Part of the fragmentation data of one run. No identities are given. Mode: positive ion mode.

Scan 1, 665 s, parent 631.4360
# 50-100%
353.2291
# 5-20%
162.0840	209.1236	260.1382	313.1867	328.1529	354.2258	372.1517	486.1984	539.1765	607.7039	617.2922
# 0-5%
130.0710	354.2483

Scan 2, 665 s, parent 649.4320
# 50-100%
557.1891
# 20-50%
160.0789	190.0870	271.0870	281.1018	289.1278	361.0676	368.2184	397.7725	400.1517	428.1338	457.1853	458.1290	458.1548	509.2933	556.1816	558.2092	587.1929	587.2156	589.3118	613.7889	619.1933
# 5-20%
393.1874	553.8266	556.1986	588.1885	588.2036	589.9150

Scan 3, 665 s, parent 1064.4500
# 50-100%
1064.4384
# 0-5%
149.8467	299.1144	319.1505	432.2043	528.8303	550.2455	665.1946	689.0078	790.5131	795.3391	796.3462	837.1715	841.5242	883.8829	895.9618	903.3824	943.4233	959.9175	969.9748	1002.6718	1004.7108	1020.9368	1024.0951	1028.2880	1035.4749	1044.5580	1059.5922

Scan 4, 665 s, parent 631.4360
# 50-100%
353.2303
# 20-50%
631.4445
# 5-20%
323.0169	354.2339	413.2337	451.3314	539.1584
# 0-5%
318.2667	373.1543	377.1510	410.1340	557.3105	608.3618	612.0383

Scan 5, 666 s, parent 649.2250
# 50-100%
557.1944	587.2120
# 20-50%
160.0771	281.1109	428.1373	556.1870
# 5-20%
161.0758	170.0271	281.0949	282.1119	294.2524	299.0754	319.2153	331.1189	337.0954	396.1430	426.1213	428.1507	429.1371	429.1510	458.1466	458.1670	459.1601	557.1628	558.2002	588.2044	604.2076
# 0-5%
426.1367

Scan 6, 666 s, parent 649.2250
# 50-100%
281.1069	428.1383	557.1898	587.2040
# 20-50%
160.0685	311.1258	429.1543	458.1552	556.1685	556.1910	558.1865	558.2117	588.2120
# 5-20%
160.0816	161.0938	170.0265	299.0711	329.0920	395.1355	426.1292	427.1358	429.1260	439.4441	457.9139	459.1742	467.3247	587.2401	618.2399

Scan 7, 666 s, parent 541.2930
# 50-100%
419.2089	501.3581
# 20-50%
151.1100	175.1261	182.0554	227.0440	258.1091	269.1941	272.2217	283.2844	300.1561	306.0896	309.1331	311.1111	315.1722	351.1565	360.9241	365.1993	372.2667	373.1311	459.1463	483.3047	495.0604	500.2628	528.7860
# 5-20%
135.1175	293.1498	351.2099

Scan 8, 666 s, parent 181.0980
# 50-100%
98.9637
# 20-50%
98.9576
# 5-20%
57.9350	77.0406	99.9668	140.0520	141.0556	154.0732	167.0802

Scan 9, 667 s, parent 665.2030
# 50-100%
474.1252	573.1702	603.1882
# 20-50%
185.9941	297.0829	444.1225	449.2670	474.1472	572.1292	572.1546	603.1628
# 5-20%
127.0502	160.0738	327.0836	327.1084	405.0917	435.6593	443.1028	477.1447	496.3091	497.1517	500.1952	561.3445	573.1537	573.2061	634.2071	635.2278	636.2361

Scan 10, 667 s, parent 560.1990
# 50-100%
529.2007
# 20-50%
530.2064
# 5-20%
412.1391	476.3117
# 0-5%
413.1424	512.1909

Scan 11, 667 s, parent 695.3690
# 50-100%
160.0784	199.0837	314.0800	388.1692	443.1315	455.1331	492.1709	633.3840	634.2112	640.5651	655.2672	664.3089
# 20-50%
95.0571	313.1227	350.1929	360.0530	409.1602	429.1615	455.2293	468.0934	468.1572	505.1539	514.2184	548.3273	552.1090	632.3168	634.2300	674.8925

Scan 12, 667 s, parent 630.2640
# 50-100%
353.2258
# 20-50%
160.0798	353.2399	569.2393
# 5-20%
121.1082	160.0715	210.0879	314.1060	317.0593	344.2081	349.2008	351.2087	374.1465	381.9057	389.1193	390.2420	421.3256	444.1722	454.2108	473.2652	477.7685	484.3313	492.1999	570.3518	571.2999	599.1631	600.3599	612.0578

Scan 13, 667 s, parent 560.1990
# 50-100%
529.2001
# 20-50%
530.2144
# 5-20%
223.1625	412.1416	413.1538	414.1569	499.2557	514.1757	515.1853	530.1894
# 0-5%
160.0806	514.1918

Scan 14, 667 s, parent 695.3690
# 50-100%
160.0758	261.1537	438.3141	474.1514	491.1440	504.1970	548.3038	563.2910	634.2599	655.3804	661.4609
# 20-50%
264.1592	274.1140	302.1766	349.2922	388.1514	406.1367	434.2001	472.1643	493.1606	503.8401	530.9877	570.2795	601.2532	605.2090	608.2733	632.2308	673.6804

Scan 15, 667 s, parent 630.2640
# 50-100%
353.2276	569.2329
# 20-50%
153.1055	613.4120
# 5-20%
133.0384	170.0867	259.0971	284.0717	295.0836	299.0916	309.0503	312.1586	353.1701	374.1877	386.1393	470.2011	534.3521	549.8240	558.1581	569.2527	576.3586	599.2742	602.7153	608.2729	612.2881	612.3770	613.3052	619.4115

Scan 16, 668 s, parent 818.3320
# 50-100%
461.1438	658.2504	658.2768	659.2542	773.0972
# 20-50%
160.0791	160.0854	343.1075	462.1613	625.6046	654.3680	745.4739	786.3947	788.2593
# 5-20%
319.1355	430.1358	459.0693	508.5372	539.3115	578.2466	621.4418	629.2170	632.8643	725.0883	736.9848	738.8340	751.3937	770.2760

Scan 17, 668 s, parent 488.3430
# 50-100%
208.1205	211.1462	265.1497	313.2628	324.1955	343.0301	348.2233	395.1602
# 20-50%
121.0568	156.0778	188.1004	189.0107	217.1593	218.0949	235.2494	268.9572	269.2294	280.1039	288.1103	289.8342	295.1786	342.1208	343.2641	365.1627	422.8566	444.2116	447.1876	458.2842

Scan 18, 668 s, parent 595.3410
# 50-100%
281.1919
# 20-50%
159.0778	255.1052	257.1218	281.1374	348.1328	355.2167	389.2004	393.1242	394.6805	428.1354	445.2908	464.2779	470.3730	520.6788	551.3879	554.1862	565.3041
# 5-20%
101.0622	205.0771	229.0801	246.1595	275.1201	276.1040	319.0919	383.1964	555.1602	572.8534

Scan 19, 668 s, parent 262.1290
# 50-100%
247.1326
# 20-50%
232.1225	244.1068
# 5-20%
95.0468	95.0824	95.0888	104.0576	108.0846	119.0899	121.0598	121.0680	134.9918	151.1039	168.0731	170.0972	217.0900	219.0906	221.1168	230.0752	232.0969	233.1132	234.1248	244.0893	246.1016	246.1202	247.0887	248.0401	248.0599

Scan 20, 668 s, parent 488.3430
# 50-100%
109.1035	194.0817	196.1365	204.0570	209.1236	246.1265	250.9417	254.1275	267.0898	279.0884	279.7590	303.2209	328.1837	344.0341	350.0506	362.2200	397.1515	444.2077	445.2349	447.2062	479.7803
# 20-50%
125.0965	177.1329	266.1620	338.2114	339.1905	362.2642	376.1132

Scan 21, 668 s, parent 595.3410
# 50-100%
88.0851	100.1217	388.1920	468.0969	554.3983	564.1788
# 20-50%
112.0869	131.0619	285.0605	290.1157	294.9329	319.2249	322.1239	386.1714	402.1569	403.1012	406.1283	423.1638	454.1757	459.1348	467.1865	472.7725	477.3187	493.3602	507.2643	509.3893	551.2248	586.8254

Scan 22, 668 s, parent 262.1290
# 50-100%
232.1180	246.1346	247.1435
# 20-50%
151.1182	221.1368	233.1215	234.1262
# 5-20%
73.0255	102.0974	135.0795	135.1169	145.1008	159.1041	178.0709	186.9229	191.1743	204.0505	204.0797	217.0704	217.0875	220.0725	220.1129	221.0468	221.1269	233.1005	234.0877	235.1449	247.1806

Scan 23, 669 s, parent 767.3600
# 50-100%
767.3555
# 5-20%
90.0485	98.1063	130.0695	154.1215	160.0758	242.1370	309.1626	356.1590	372.8176	410.1635	417.1953	449.2856	449.6788	521.3189	522.9523	528.3303	544.2079	569.3050	603.3063	607.1956	609.2756	644.2142	689.2772	706.3666	707.2796	738.2211	747.0344

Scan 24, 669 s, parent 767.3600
# 50-100%
267.1940	450.1544	462.1185	620.3225	705.4879
# 20-50%
160.0764	164.0175	225.1474	265.1709	278.1807	357.1408	431.1275	442.1680	525.8348	607.1329	611.2938	619.9185	669.2573	672.3161	674.2551	686.2509	689.4221	691.4201	721.0060	734.9257	737.2568	738.2183	753.0214

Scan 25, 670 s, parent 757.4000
# 50-100%
757.4091
# 5-20%
160.0707	207.1654	277.1524	284.1654	285.2179	405.2416	413.2623	415.1589	451.2007	459.2134	486.8017	540.3342	556.3124	560.2672	596.8286	598.2632	616.3145	621.6157	637.2920	648.2707	699.1088	711.2532	717.2003	717.2627	726.2985	740.3214	743.3857

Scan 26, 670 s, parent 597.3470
# 50-100%
226.9606	271.0893	312.1180	339.2051	385.2044	427.2272	442.2298	494.7336	567.1861
# 20-50%
111.1223	147.1158	185.1261	200.1741	225.1243	239.0357	243.1288	251.0478	257.1228	283.2779	328.0938	348.9563	350.1176	387.2191	394.1582	499.2607	537.1615	560.2528	580.4627

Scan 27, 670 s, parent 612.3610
# 50-100%
255.0997	319.1430	440.1736	468.2534	518.2458	597.2036	612.3600
# 20-50%
60.0449	159.1160	176.1138	179.1507	205.1430	266.2803	277.2143	289.1394	301.0941	436.2646	448.1614	497.1530	531.2444	533.3102	534.2912	542.3027	550.7251	568.2300	572.2805	572.3051	575.3606

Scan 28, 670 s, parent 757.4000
# 50-100%
757.4045
# 20-50%
483.3405
# 5-20%
107.9698	131.1034	330.0630	335.0944	338.2346	390.1205	441.2822	477.0855	500.5953	567.2505	597.2197	598.5858	648.2648	649.6684	665.2551	669.2845	696.3710	698.7965	719.5070	726.2757	726.3217	726.3589	727.2612	728.2390	730.6226	734.7972

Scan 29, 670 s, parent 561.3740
# 50-100%
314.0710	314.1178	532.3478	561.3685
# 20-50%
122.1116	123.0843	127.1114	170.1066	177.1188	253.2172	267.1936	277.1797	293.1204	304.0585	309.1452	355.2167	361.1629	402.7117	405.2159	463.2807	500.4178	503.3086	515.1259	519.3641	521.3072	529.2877	531.2258	544.4399

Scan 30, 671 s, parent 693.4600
# 50-100%
132.0578	136.0493	160.0704	204.9746	225.2066	282.1067	289.1277	300.1816	312.1006	341.0416	423.3155	465.8259	482.2871	519.2076	532.1845	547.1797	564.2988	570.1861	577.1304	586.8320	603.2013	612.3177	613.3079	632.3101	652.2123	662.2763	663.2339	676.3723

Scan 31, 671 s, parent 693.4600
# 50-100%
119.0296	261.1810	281.1133	298.0773	309.1564	325.0813	357.1925	423.2033	433.7669	437.2212	484.1969	493.0109	495.2224	534.1839	534.3093	629.8536	631.4762	632.2399	632.2734	633.2725	662.2217	663.2739
# 20-50%
224.1292	354.2448	495.2044	497.1669	563.1808	663.3266

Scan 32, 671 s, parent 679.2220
# 50-100%
330.0738	331.0977	344.1662	456.1368	468.7349	501.2076	509.2328	515.1719	518.1912	563.3182	593.7546	596.3145	600.2722	648.2723	648.2968	649.2983
# 20-50%
277.2156	299.1487	301.0785	354.1538	456.1183	464.2086	532.7657	547.3049	620.3721	631.3356	639.2686	661.4008

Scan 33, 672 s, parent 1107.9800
# 50-100%
1107.9661
# 5-20%
199.1127	218.1719	557.7003	790.2901	815.3382	859.4627	1045.2719
# 0-5%
275.1173	278.1408	357.1827	402.7654	523.3831	558.2135	592.5487	606.4671	624.2398	655.8289	889.0381	917.3603	920.4200	1022.7277	1026.9286	1045.9835	1055.6913	1083.8373	1087.0052	1099.4501

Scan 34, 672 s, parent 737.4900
# 50-100%
123.0872	161.1037	240.1866	275.1237	377.1357	385.1656	418.1654	489.2059	548.3063	557.2250	592.2861	620.3600	649.2534	674.2282	690.2984	708.2093	708.3310	709.3557	721.3946
# 20-50%
287.1149	334.9485	372.2535	431.1557	470.1907	525.1641	549.0664	577.2261	694.3281

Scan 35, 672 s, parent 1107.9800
# 50-100%
1107.9757
# 5-20%
379.2000	625.2704	642.8169	740.2798	797.3401	806.9235	816.1632	836.4755	842.8734	848.3506	886.2708	886.5063	919.5511	941.6031	953.1651	962.0826	963.5701	1013.4091	1023.7184	1058.9813	1061.0225	1075.6329	1078.4012	1099.4956	1103.5920	1105.0911
# 0-5%
365.1849

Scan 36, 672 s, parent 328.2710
# 50-100%
328.2732
# 20-50%
123.0849	227.0702
# 5-20%
106.0722	107.0849	109.0955	135.1240	145.0773	159.0449	162.1026	170.9946	182.8759	183.0696	203.0741	204.1767	204.8486	211.0954	215.1094	228.1713	241.0696	256.2038	270.2303	287.0728	287.2375	298.0963	310.2545	310.9569	311.2161

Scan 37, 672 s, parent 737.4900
# 50-100%
737.4929
# 5-20%
160.0779	487.2131	554.3339	581.9585	592.2680	621.2032	635.7769	675.2653	677.2068	678.5991	693.7866	708.3077	721.0406
# 0-5%
266.9670	353.2304	355.1824	380.2257	402.1496	474.7732	484.2251	498.3790	519.2856	565.2797	668.2065	671.7200	676.2396	681.3970

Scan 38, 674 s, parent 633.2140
# 50-100%
327.2087	442.1516	532.7260	571.2055	593.2200	616.1624
# 20-50%
148.0151	160.0787	182.1749	221.0627	231.0968	281.1046	292.1811	294.2430	298.1781	334.1759	353.2399	355.2135	393.2288	411.1383	443.1732	486.1864	529.7330	541.1909	588.1959	602.2991	602.3449	606.4175

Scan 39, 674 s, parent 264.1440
# 50-100%
221.1206
# 20-50%
207.1218
# 5-20%
93.0760	135.1177	148.0865	181.0530	194.1011	206.1406	207.0970	207.1059	220.1336	222.1393	222.1996	224.0520	228.0497	234.1283	236.1362	249.0556	249.0848
# 0-5%
85.0641	193.1084	208.1140	222.1290	223.1166	235.1396	248.1367

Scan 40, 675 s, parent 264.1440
# 50-100%
221.1222
# 5-20%
81.0742	95.0532	95.0846	97.0691	109.0590	124.0939	146.0713	162.1033	180.0884	182.9616	206.1146	222.1125	222.1320	223.1309	223.9806	235.1182	235.1333	235.1428	237.1644	249.0639	249.1488	249.1581	250.0678	250.1633	254.0927
# 0-5%
126.0491	206.0931

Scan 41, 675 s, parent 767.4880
# 50-100%
767.4893
# 20-50%
362.1044	680.4146
# 5-20%
173.1027	238.0975	241.1103	261.1044	334.1634	343.1109	372.1790	408.2677	422.1712	446.2177	449.2713	532.7262	553.2972	560.7737	577.1898	605.1174	642.3015	658.6860	668.4873	673.3062	721.2667	723.4211	725.4079	727.2172	737.3740

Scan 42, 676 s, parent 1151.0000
# 50-100%
1151.0000
# 20-50%
626.2728
# 5-20%
160.0752	308.1044	399.1415	568.2307	591.7110	701.5798	726.2660	729.2948	766.7156	861.3033	881.4208	981.3534	988.9682	997.4502	1012.3740	1012.4086	1022.3714	1043.9114	1068.9799	1068.9989	1071.5195	1092.2368	1105.9933	1117.4884	1125.6927	1126.6125

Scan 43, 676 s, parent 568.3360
# 50-100%
160.0750	186.0982	249.1176	262.1299	294.9962	499.6660
# 20-50%
112.8989	274.1017	276.0863	291.2512	308.2336	326.0719	368.2900	371.1592	409.1883	410.2387	418.2444	460.1782	475.2674	476.1890	481.3274	501.2475	502.2436	507.1985	525.2839	528.1508	540.3179	550.5003

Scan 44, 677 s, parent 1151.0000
# 50-100%
302.2274	629.2410	796.6606	829.8181	1005.9642	1066.7820	1091.9760	1107.4540	1121.5704	1123.8406
# 20-50%
131.1282	434.2732	499.9596	519.2141	643.3289	706.0721	714.7538	744.2228	758.2644	765.4109	860.9762	882.8408	922.4613	926.3796	934.8976	1062.6656	1083.6879	1140.0865

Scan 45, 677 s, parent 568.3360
# 50-100%
243.2183	263.1195	277.2422	313.2520	365.2719	508.2944
# 20-50%
69.0711	96.0839	117.0891	160.0756	166.1315	262.1466	268.2143	273.1132	279.1224	290.1333	321.9471	370.2446	378.3898	407.2184	418.3457	436.8218	445.1886	467.8876	486.4120	506.3042	534.4329	535.2792

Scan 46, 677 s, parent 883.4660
# 50-100%
883.4764
# 5-20%
535.1798	544.1866	610.2447	613.2040	649.2305	662.3808	769.8176	770.4045	795.2145	847.5517	852.3612	866.4620
# 0-5%
160.0746	339.1266	426.2450	439.2609	453.2513	473.1713	506.1915	508.2335	512.2428	552.3111	561.1258	691.3470	809.4421	838.5245	877.0693

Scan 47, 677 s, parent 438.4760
# 50-100%
134.0924	141.0531	239.1526	271.0704	296.1749	379.1856	386.1280	398.2365
# 20-50%
83.0850	89.0550	89.0627	119.0817	127.0711	161.1314	177.0260	193.1455	196.1002	203.1411	238.9670	288.1223	299.1993	301.0713	345.2287	376.2690	381.0261	382.1385	397.2475	422.2088

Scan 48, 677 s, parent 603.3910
# 50-100%
328.1228	581.3821	603.3826
# 20-50%
131.0874	138.1322	140.1540	160.0770	208.1435	261.2289	262.0600	285.0725	303.2142	327.0960	337.2766	345.1442	409.1714	470.3094	476.2354	505.3506	515.3616	522.2400	524.2198	528.2185	543.3989	544.3440	574.3664	582.5263	588.3418

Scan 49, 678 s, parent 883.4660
# 50-100%
883.4706
# 5-20%
853.4608
# 0-5%
190.0973	265.1711	281.1041	342.0833	414.1718	452.7069	472.2070	562.2646	569.2362	626.2527	655.4651	673.9300	682.3886	696.2630	699.7947	725.3707	759.8705	784.6980	800.9819	804.4348	826.9435	852.3903	853.2585	853.3579	854.3183	869.0460

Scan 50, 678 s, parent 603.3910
# 50-100%
603.3932
# 20-50%
560.3134
# 5-20%
146.0779	147.0811	157.0580	196.1355	208.1272	295.1889	315.0868	333.1890	346.1392	356.9818	389.1191	429.1649	441.3172	445.1717	453.4832	455.9223	483.3647	517.3652	563.1719	563.2252	572.1899	573.2533	573.2892	582.3137	585.4216	586.2706

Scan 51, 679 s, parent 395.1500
# 50-100%
96.0959	353.3533	355.2085
# 20-50%
91.0522	93.0735	95.0863	97.1000	125.0918	140.0726	145.1038	157.0021	165.1302	171.0329	176.9961	182.8805	190.1742	193.0244	199.1474	218.1176	224.0706	251.1475	263.0675	265.1043	273.1101	281.1145	313.3000	355.1626	355.2565

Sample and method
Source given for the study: cover crops
Preparation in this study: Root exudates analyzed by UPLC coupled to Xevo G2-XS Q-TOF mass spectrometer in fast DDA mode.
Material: root exudate
Data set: CoverCrop RootExudates LCMS/MS DDA
Tags: cover crops
